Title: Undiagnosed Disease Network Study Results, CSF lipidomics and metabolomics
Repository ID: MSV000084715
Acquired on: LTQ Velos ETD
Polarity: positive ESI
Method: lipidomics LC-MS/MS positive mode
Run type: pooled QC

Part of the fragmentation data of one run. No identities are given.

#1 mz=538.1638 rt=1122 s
283.0486:100 281.0517:99 417.0352:83 149.0451:71 301.0597:63 299.0620:55 282.0525:40 343.0162:22 147.0659:22 300.0623:21 221.0845:19 346.9750:18 328.9640:18 415.0371:15

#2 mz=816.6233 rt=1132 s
799.6402:100 816.6157:78 502.3532:36 798.7905:27 758.5728:23 757.5544:22 780.7435:20 478.4564:16 631.6017:14 797.7676:10 675.5899:8 781.6132:8 756.6016:7 385.3364:6

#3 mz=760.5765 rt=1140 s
184.0390:100 185.0096:22 186.0092:5 743.4915:5 700.5649:3 701.4781:2 742.7076:2 503.1970:1 675.3174:1 609.4308:1

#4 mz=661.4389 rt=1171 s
605.3769:100 549.3141:83 661.4388:48 493.2512:24 437.1880:2

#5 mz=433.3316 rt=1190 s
275.0746:100 289.1102:100 127.1066:77 141.0883:68 85.1163:48 99.1287:26 293.1839:25 307.2580:24 416.2186:22 415.3102:20 149.0067:16 320.9326:12 373.1570:8 424.6535:6

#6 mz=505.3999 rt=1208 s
496.9872:100 487.3525:34 488.2898:25 446.3578:18 447.2075:18 445.3465:13 475.7497:8 417.2886:7 320.1646:5 469.2044:4 459.2488:4 389.2491:4 493.8791:4 179.2144:4

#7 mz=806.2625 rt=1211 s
237.0799:100 238.0803:27 239.0763:27 311.0988:5 163.0610:3 313.0969:3 223.0648:2 312.0996:2 472.2495:2 221.0845:1 207.0699:1

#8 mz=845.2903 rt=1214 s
760.6898:100 504.3695:79 784.6824:61 478.4559:54 785.6315:47 774.6456:42 505.4353:27 479.4122:21 815.2355:15 587.6711:11 588.4987:10 506.4821:10 782.6552:10 798.6467:9

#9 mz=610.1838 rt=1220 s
355.0704:100 221.0847:31 281.0517:21 285.0103:20 400.9852:16 149.0451:14 299.0620:12 266.9995:12 415.0374:10 239.0955:8 147.0659:5 418.9962:4 344.9772:3 326.9662:3

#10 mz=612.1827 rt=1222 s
357.0685:100 355.0703:67 221.0847:40 356.0713:38 285.0102:25 281.0516:24 402.9836:24 149.0451:23 287.0074:20 283.0487:16 223.0810:15 266.9995:14 299.0623:13 222.0857:13

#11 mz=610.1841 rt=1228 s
355.0705:100 221.0848:31 281.0517:20 285.0103:19 400.9852:15 299.0623:13 149.0451:13 266.9996:12 415.0375:11 239.0956:8 147.0660:5 418.9962:4 344.9774:3 326.9655:3

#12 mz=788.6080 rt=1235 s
184.0300:100 788.5985:26 185.0377:25 771.6425:11 186.0237:9 729.6051:3 770.8148:2

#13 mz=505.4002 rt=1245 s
496.9652:100 447.2271:31 487.3730:24 488.1810:17 445.2466:9 469.2767:9 446.1647:8 461.3976:6 449.3875:5 431.4100:5 470.2610:4 429.2414:4 411.2710:4 412.6549:4

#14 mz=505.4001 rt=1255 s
497.1001:100 487.4093:44 488.4557:32 447.3238:15 445.2738:13 421.1463:11 499.6751:10 417.2636:8 449.4936:7 469.2576:7 494.5548:7 235.1372:6 452.8580:6 348.7077:6

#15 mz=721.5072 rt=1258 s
663.5039:100 184.0144:65 661.7349:59 549.6431:50 646.8929:50 691.3403:31 649.2910:30 678.5334:28 683.0699:28 717.2587:28 575.6344:26 703.7762:25 633.2086:24 588.6039:24

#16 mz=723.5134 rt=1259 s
664.5038:100 663.5178:48 705.6616:48 706.6113:40 599.5264:28 704.9430:8 665.4192:6 608.4954:5 577.6296:5 467.2736:3 687.6964:3 607.7449:3 593.3889:3 327.7019:2

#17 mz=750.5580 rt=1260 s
184.0736:100 185.0770:20 186.0778:5 495.2337:2 439.1942:2 496.2502:2 541.1493:1 139.1473:1 705.3563:1 360.1158:1 736.7121:1 334.7208:1 646.0440:1 119.0258:1

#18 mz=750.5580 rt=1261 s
184.0263:100 663.5013:24 185.1237:22 625.5748:11 626.5848:7 733.8085:7 708.0757:4 186.0907:4 665.0536:4 720.0577:3 711.5912:3 739.1297:3 686.6450:2 545.1124:2

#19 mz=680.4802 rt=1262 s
680.4738:100 662.4893:40 663.4625:36 557.5254:11 624.5075:10 645.3989:7 620.2207:7 535.5225:6 511.2040:6 621.9809:5 621.1296:5 669.7650:5 530.4755:4 509.4290:4

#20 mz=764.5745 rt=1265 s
102.1277:100 184.0736:36 185.0775:7 746.4166:5 551.3104:3 262.2551:3 283.2605:3 609.2477:2 125.0013:2 584.9208:2 634.1750:2 487.0251:2 496.2764:2 141.1393:2

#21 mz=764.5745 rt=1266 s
746.5706:100 184.0233:51 663.4974:48 583.6159:46 747.6231:43 733.6184:27 680.1104:27 748.6752:26 584.5755:25 728.7079:24 734.8301:22 745.4988:21 679.2560:17 705.4249:17

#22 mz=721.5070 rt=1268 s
184.1290:100 703.6512:69 663.6230:58 685.2073:50 621.5397:39 546.1419:39 636.4848:38 579.4493:32 649.5159:26 395.3419:24 565.1115:24 635.1120:24 291.1121:22 702.7243:21

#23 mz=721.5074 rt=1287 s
184.0736:100 185.0771:10 467.2072:2 704.9387:1 447.9795:1 563.4596:1 653.5894:1 114.0298:1 109.0230:1 454.8423:1 653.6469:1

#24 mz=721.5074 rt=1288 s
184.0782:100 703.4855:29 661.3455:29 636.2256:24 185.0741:20 663.3735:17 685.7032:15 662.5372:14 704.6042:14 702.4982:13 647.2286:13 591.2844:9 665.3969:8 716.3809:8

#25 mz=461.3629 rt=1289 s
303.1042:100 289.1534:95 141.1314:88 155.1177:72 99.0889:50 307.1574:43 85.1032:39 321.2473:29 149.0080:12 443.2683:10 452.8246:6 401.1479:5 444.2767:4 403.2707:3

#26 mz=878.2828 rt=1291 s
829.2742:100 237.0732:16 828.3858:11 607.1907:4 311.1068:2 533.1458:2 371.0959:1 355.0986:1 459.1536:1 207.1517:1

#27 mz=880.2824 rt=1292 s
237.0799:100 238.0805:29 239.0764:23 311.0986:6 163.0609:5 223.0644:5 207.0695:2 313.0965:2 312.0995:2 281.0518:1 149.0451:1 225.0463:1 224.0646:1 221.0850:1

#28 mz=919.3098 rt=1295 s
834.4850:100 860.5479:85 858.6351:51 861.6008:51 859.5069:47 769.6977:44 492.3845:37 901.4851:35 818.5809:35 900.4086:22 833.7285:20 806.8223:18 823.6115:18 311.3270:15

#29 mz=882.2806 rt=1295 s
237.0797:100 239.0762:57 238.0804:45 240.0777:10 163.0604:5 313.0967:5 311.0988:4 223.0649:4 241.0721:4 312.1001:3 207.0695:2 224.0655:2 165.0580:2 225.0513:2

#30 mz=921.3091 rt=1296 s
861.5317:100 903.6027:94 902.8753:80 492.3865:55 860.6100:55 835.6039:52 904.6296:51 836.2795:48 862.6841:31 910.7164:30 877.5360:27 357.4384:24 863.6337:23 729.1310:22

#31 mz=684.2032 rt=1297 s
341.0185:100 355.0706:61 359.0293:61 221.0848:42 429.0896:36 149.0452:26 225.0433:24 281.0519:18 285.0104:16 400.9855:15 239.0956:11 299.0622:10 207.0326:9 266.9996:8

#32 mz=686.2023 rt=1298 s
343.0160:100 341.0181:90 221.0846:62 357.0683:59 361.0267:56 355.0702:50 359.0289:49 342.0186:48 149.0451:44 431.0872:44 225.0434:35 356.0710:31 360.0295:30 429.0892:22

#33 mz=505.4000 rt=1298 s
497.0337:100 505.4068:80 487.3294:30 488.4670:19 445.1425:17 447.2316:12 446.1413:9 461.2162:6 417.0517:5 431.3669:4 463.2361:3 448.1998:3 421.1294:3 320.0109:3

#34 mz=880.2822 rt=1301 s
237.0797:100 238.0801:25 239.0762:22 311.0980:5 163.0608:3 313.0965:3 312.1001:2 223.0643:1 516.8064:1 110.1136:1 299.0663:1

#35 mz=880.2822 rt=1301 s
831.2599:100 830.6024:15 237.0806:10 239.1961:4 829.3963:3 238.1388:3 609.1889:2 207.1521:1 311.1689:1 607.2242:1 820.6274:1

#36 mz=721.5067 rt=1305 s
184.0740:100 392.1901:16 587.8045:15 581.1380:14 346.3884:14 248.8327:14 619.7102:13 444.8974:12 202.8976:12 383.0646:12 415.8438:12 337.0943:11 314.7103:11

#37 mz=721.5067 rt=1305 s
703.5905:100 661.5265:37 184.0452:33 702.6216:26 591.3290:20 663.5945:19 493.3030:15 662.7677:15 665.5108:14 421.3165:14 686.6572:13 627.5047:11 685.2646:11 499.2975:11

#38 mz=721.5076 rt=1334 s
184.0735:100 277.7520:31 632.7537:30 452.2027:29 482.5079:27 463.7576:27 660.2518:27 642.1147:26 532.1571:26 142.0075:25 611.4537:25 477.2560:24 551.1888:24 241.2948:24

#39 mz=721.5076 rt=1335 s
703.6979:100 661.2502:71 663.4581:52 636.3760:51 702.8889:42 633.2092:39 704.5286:29 677.2573:29 689.5825:22 591.4337:22 685.4831:22 713.0286:21 637.3364:20 662.6365:19

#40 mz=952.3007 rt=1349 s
903.3214:100 237.0901:14 902.4165:12 681.2350:5 607.1955:3 311.1084:2 371.0933:1 533.1909:1

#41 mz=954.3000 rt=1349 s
237.0797:100 238.0803:24 239.0762:18 223.0641:6 311.0984:5 163.0607:5 207.0690:3 312.1001:2 313.0955:2 281.0516:2 149.0450:1 225.0457:1 207.0325:1 224.0643:1

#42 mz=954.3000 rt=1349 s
905.2610:100 904.5028:30 237.0411:10 903.6786:6 683.2371:3 238.0023:3 239.0227:2 682.2173:2 609.1384:1 311.0651:1 681.1979:1

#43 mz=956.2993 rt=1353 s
237.0797:100 239.0762:51 238.0802:44 240.0778:9 223.0644:5 311.0991:5 163.0603:4 313.0965:3 312.1003:3 207.0687:3 241.0722:3 224.0637:2 225.0594:2 208.0708:2

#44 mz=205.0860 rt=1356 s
205.1703:100 205.1232:84 205.0865:31 205.1530:22 205.1944:16 204.1759:12 205.0508:10

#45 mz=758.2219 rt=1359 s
281.0519:100 341.0187:72 299.0623:60 149.0452:58 415.0378:49 221.0849:48 359.0294:45 355.0708:41 225.0435:27 147.0661:19 344.9772:16 326.9664:14 285.0104:14 239.0957:13

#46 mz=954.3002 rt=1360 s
237.0798:100 238.0803:23 239.0761:19 163.0604:5 223.0657:4 207.0676:3 822.6771:3 875.7209:2 143.0629:2 306.8535:2 790.5793:2 687.7952:2 90.0803:2

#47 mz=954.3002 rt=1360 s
905.2672:100 904.1639:11 237.0958:9 238.0989:4 893.7076:3 894.6224:3 936.0135:3 869.5596:3 239.0945:3 895.7464:2 936.9208:2 834.7529:2 796.8093:2 683.2303:2

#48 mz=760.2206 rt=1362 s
281.0515:100 149.0450:76 299.0619:57 221.0848:56 341.0180:55 184.0737:45 343.0160:40 282.0522:39 415.0368:38 417.0358:37 283.0493:36 359.0295:32 225.0432:32 355.0705:30

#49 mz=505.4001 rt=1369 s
505.4044:100 496.9178:64 487.3416:32 407.2714:32 497.5542:22 488.2719:19 445.0750:17 447.3433:11 408.3145:8 446.3524:7 420.1220:7 253.0434:6 489.1399:5 420.8682:5

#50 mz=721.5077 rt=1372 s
184.0718:100 103.0766:98 274.7373:82 160.0395:81 377.4517:78 461.9227:78 560.9676:77 224.2362:75 317.1707:75 398.0623:74 485.3747:74 380.8199:73 207.9783:72 574.9124:70

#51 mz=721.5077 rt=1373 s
703.5309:100 661.3737:61 704.6002:57 663.4205:41 636.4385:39 591.1855:29 685.4119:24 607.2900:22 575.2092:19 637.1361:18 589.4346:15 689.3475:15 660.7495:14 621.4791:14

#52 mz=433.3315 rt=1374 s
275.1277:100 289.0361:97 141.1246:81 127.0857:74 85.0585:49 293.1513:26 415.2306:23 307.2096:22 148.9845:21 416.2341:17 320.8641:9 323.0188:8 375.1752:7 397.2611:6

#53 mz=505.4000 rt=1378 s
505.3925:100 497.0356:64 488.2477:15 407.3180:14 487.3377:13 445.1312:11 447.2245:9 184.1982:9 489.0009:5 469.3827:5 421.1683:5 283.1090:5 281.1430:5 237.2368:4

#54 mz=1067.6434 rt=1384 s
955.5192:100 899.4571:96 843.3949:83 1011.5826:22 787.3320:16 1067.6462:2 264.8210:1 735.6099:1 245.9173:1 784.4109:1 421.1248:1 291.8326:1 93.8561:1 496.5961:1

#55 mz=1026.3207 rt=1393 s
977.3975:100 976.7350:25 237.0987:10 755.2825:5 681.2234:3 311.0930:2 607.1762:2 975.1968:1 355.0695:1

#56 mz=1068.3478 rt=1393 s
1012.6369:100 956.5972:18 787.5753:13 784.4568:5 1011.5528:5 812.6074:3 955.5596:3 759.6515:3 1051.0204:2 754.4927:2 1013.8052:2 1049.8196:2 740.3162:1 1014.8458:1

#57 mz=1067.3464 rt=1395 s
1011.6568:100 955.6838:15 982.5532:4 1049.2061:4 1007.7488:4 1010.0993:3 1008.7669:2 823.5069:2 936.8878:2 667.3527:2 929.8491:2 893.8894:2 907.7325:2 676.2891:1

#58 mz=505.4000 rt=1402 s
497.0521:100 487.3952:31 488.2720:23 447.1674:13 407.3631:8 445.0988:8 197.2465:6 469.3011:5 470.2880:5 420.2807:5 431.3492:4 421.1753:4 429.0697:4 461.2773:4

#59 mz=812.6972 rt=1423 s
632.6333:100 184.0731:44 284.2953:26 812.7044:18 266.2846:11 302.3025:8 794.6638:5 363.1494:5 212.8358:5 328.8664:5 316.7813:5 368.9493:5 513.5516:5 168.1676:4

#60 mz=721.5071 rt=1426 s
309.2779:100 337.3123:68 101.0800:36 519.2650:33 660.6156:33 184.0284:32 594.0876:32 101.1400:30 155.9494:27

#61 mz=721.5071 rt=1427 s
703.6434:100 661.3409:68 663.5020:46 636.1997:43 702.6378:34 704.6367:24 637.2101:20 662.2578:20 337.4031:20 679.5574:18 481.2542:18 677.4813:16 411.3552:15 676.5022:15

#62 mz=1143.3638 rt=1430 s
1057.8798:100 840.8169:81 1093.8944:73 1083.2059:72 1088.8644:63 1059.3115:56 891.2736:54 947.7932:51 858.6141:47 1126.4471:45 1113.1625:45 798.7881:44 1107.7135:44 1039.1886:43

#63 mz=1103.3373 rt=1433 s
1054.3676:100 1053.2086:9 832.3629:4 237.1229:3 757.6287:1 1075.0754:1 608.1422:1 831.4962:1

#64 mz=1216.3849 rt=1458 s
1198.8934:100 1158.1498:53 899.2781:43 998.1879:41 1017.8282:41 1066.5795:39 1154.0500:38 1189.7164:33 1207.8473:32 835.7150:32 589.3472:31 1131.5326:30 1151.2806:29 834.7686:27

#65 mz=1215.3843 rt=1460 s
1197.0950:100 1130.3909:82 1157.7865:78 1198.0006:75 1176.9541:73 1156.7062:46 1173.1537:44 1046.9536:41 880.5872:39 663.6201:39 881.1942:38 1048.2383:37 1131.2117:36 1166.2777:36

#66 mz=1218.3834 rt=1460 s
1146.1931:100 1200.6991:95 1118.4205:68 559.8407:67 1179.2101:61 832.7062:61 1199.9083:57 743.8512:51 874.7045:47 1105.2405:46 1155.9692:38 713.8936:35 802.6966:33 863.8714:33

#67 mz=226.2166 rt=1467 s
100.1302:100 86.1224:92 166.1584:87 141.1228:63 208.1611:34 184.1997:15 72.0951:13 140.1416:10 150.0540:7 169.1664:7 126.1455:7 152.1856:5 180.2186:4 136.1213:4

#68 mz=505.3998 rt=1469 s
497.0110:100 487.4525:32 445.1194:17 488.3553:17 461.5466:11 421.1007:11 447.2349:9 417.3919:6 282.9747:5 253.0389:5 499.5113:5 418.4832:4 500.2129:4 393.1448:4

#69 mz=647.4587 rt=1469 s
647.4606:100 441.2933:20 347.1786:7 442.2968:5 591.3989:4 385.2305:3 403.2411:2 592.4022:2 147.1175:2 189.1646:2 348.1819:1 291.1157:1 479.2730:1 443.3000:1

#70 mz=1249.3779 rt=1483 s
237.0796:100 238.0808:15 223.0646:12 239.0764:7 207.0676:6 299.7276:5 177.8697:5 868.3812:5 329.2600:5 706.1270:5 1122.9768:5 170.0759:4 682.8640:4 243.7685:4

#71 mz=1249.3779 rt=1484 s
237.0797:100 238.0799:14 223.0638:11 207.0696:6 311.1009:6 541.7692:4 656.9611:4 137.8832:4 390.8441:4 333.3304:4 1156.6547:4 275.8799:4 898.1871:4 955.2798:3

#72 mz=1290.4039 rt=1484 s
1242.7914:100 958.8063:95 1248.9749:72 1238.7947:71 1247.2622:63 1218.1482:62 1237.0310:59 1233.7010:57 1108.1968:53 1190.6450:51 757.5317:42 1174.0774:41 834.3723:41 1236.2333:40

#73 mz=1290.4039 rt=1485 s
1246.1833:100 951.6394:80 1231.3300:62 1272.6606:58 1021.1438:51 1257.6923:49 1036.4667:46 1232.2057:41 1236.4607:40 1177.3727:34 1060.5588:34 1124.7733:33 1252.5016:31 1204.8936:30

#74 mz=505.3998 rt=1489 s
505.4051:100 497.0738:93 487.5496:25 445.1792:20 488.4373:19 447.2220:15 446.3033:11 253.0101:8 470.2359:7 365.4156:6 387.2519:5 351.2696:5 407.4322:5 448.1557:4

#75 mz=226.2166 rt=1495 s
226.2131:100 166.1561:81 86.1094:73 167.1512:67 141.1384:52 208.2025:36 123.1286:22 168.2120:20 72.0986:11 169.1544:10 209.2460:8 184.1800:7 140.1601:6 155.2021:6

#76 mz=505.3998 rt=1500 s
496.8033:100 505.4038:96 487.3068:52 488.4153:33 497.5645:20 445.2101:20 447.1734:15 253.0049:10 420.3252:8 283.0087:8 469.4146:7 235.2093:6 417.4763:6 370.9942:6

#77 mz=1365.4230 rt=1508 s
1303.0054:100 1280.7280:43 1039.6356:32 1304.0319:30 1209.4033:25 469.5056:22 1307.0133:19 626.9977:17 1277.0931:15 1240.9351:15 1314.1434:13 744.5801:12 1308.0967:9 1247.3955:7

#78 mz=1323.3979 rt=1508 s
237.0798:100 238.0797:14 239.0765:13 223.0633:8 299.0591:5 158.0577:4 354.2222:4 605.3690:4 609.9136:4 311.0976:4 674.1813:4 639.2486:4 636.4915:4 1037.0112:4

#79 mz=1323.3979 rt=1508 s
1275.5751:100 1274.9503:74 1273.7601:11 1053.3890:6 979.3404:4 1261.3075:2 1052.4767:2 1051.6855:2

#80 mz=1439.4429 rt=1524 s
1188.2670:100 1354.3820:86 1338.9280:86 1390.1338:61 909.0867:57 1372.3864:54 693.4359:51 1224.6042:45 1374.9771:42 857.2004:33 1394.8042:32 1084.3621:31 1392.9066:31 1396.1162:28

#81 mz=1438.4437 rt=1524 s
1420.8893:100 1353.0094:66 1379.8502:56 1292.6200:52 1372.0167:48 1286.2798:45 1185.9128:41 922.6199:40 1027.1044:38 1396.3599:37 1375.7146:34 1196.0393:34 976.2679:31 1180.7222:30

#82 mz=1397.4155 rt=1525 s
237.0799:100 238.0806:18 223.0650:13 239.0779:7 207.0688:6 163.0610:5 281.0539:5 225.0417:4 562.9877:4 311.1008:4 699.0043:4 299.0586:3 268.0905:3 730.9522:3

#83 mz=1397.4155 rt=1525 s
237.0797:100 238.0802:17 223.0637:12 207.0692:5 225.0443:5 163.0606:4 311.0991:3 281.0521:3 627.9987:3 132.0313:3 149.0461:3 207.0297:3 1109.7856:3 569.6785:3

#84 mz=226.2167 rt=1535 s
100.1160:100 86.1192:95 166.0652:82 141.0875:61 167.1295:55 208.1144:44 168.1617:30 123.1593:26 150.1638:16 140.1358:11 127.1046:7 209.2144:7 169.1924:6 155.1439:4

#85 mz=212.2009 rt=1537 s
72.0932:100 100.0880:79 153.1136:35 194.1664:30 152.1642:27 195.1668:16 142.1574:10 57.9182:9 127.1471:9 170.1239:9 148.1838:6 193.1609:4 128.1241:4 136.1218:3

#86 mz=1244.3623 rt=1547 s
1226.9360:100 1225.9930:66 1227.9326:14 1184.2208:13 1110.9431:11 1204.9304:10 445.9642:9 1188.8715:7 734.2530:7 1184.9492:7 1011.9714:7 1206.5022:6 1094.7423:6 1181.4836:6

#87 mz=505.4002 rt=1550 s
496.9438:100 487.4850:35 497.5575:24 488.3799:22 445.2088:21 447.1799:16 253.0135:15 417.2422:14 421.0036:11 469.3127:10 283.1282:7 446.3806:7 301.0749:6 320.1091:6

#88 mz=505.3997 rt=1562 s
497.1087:100 487.3437:28 447.1008:22 488.3383:21 253.0111:20 445.1866:18 420.6525:11 283.2142:10 417.2363:9 496.1238:6 449.3252:6 301.0278:6 281.1129:6 469.3521:5

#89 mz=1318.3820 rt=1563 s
1259.9149:100 1300.7455:84 1005.3450:72 1318.3707:68 1063.0565:64 1275.5398:61 1027.8669:47 1218.5887:46 1283.0608:44 1265.1675:44 1301.7262:43 1052.4042:43 673.7729:39 665.6393:39

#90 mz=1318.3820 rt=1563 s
1300.3925:100 1299.7352:61 931.0553:48 370.9239:45 1286.0052:44 1282.2117:37 1181.6135:32 1144.1949:28 1272.8215:27 1293.8224:24 998.2672:22 629.5980:22 407.0450:20 858.9203:19

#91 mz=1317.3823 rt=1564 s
1300.1426:100 1298.9706:91 1058.2196:46 1256.8667:33 1101.4375:25 970.9086:21 1200.2833:18 1274.1993:18 983.8299:17 1279.8246:16 1258.9399:16 1267.7272:15 1005.8081:14 1259.9263:13
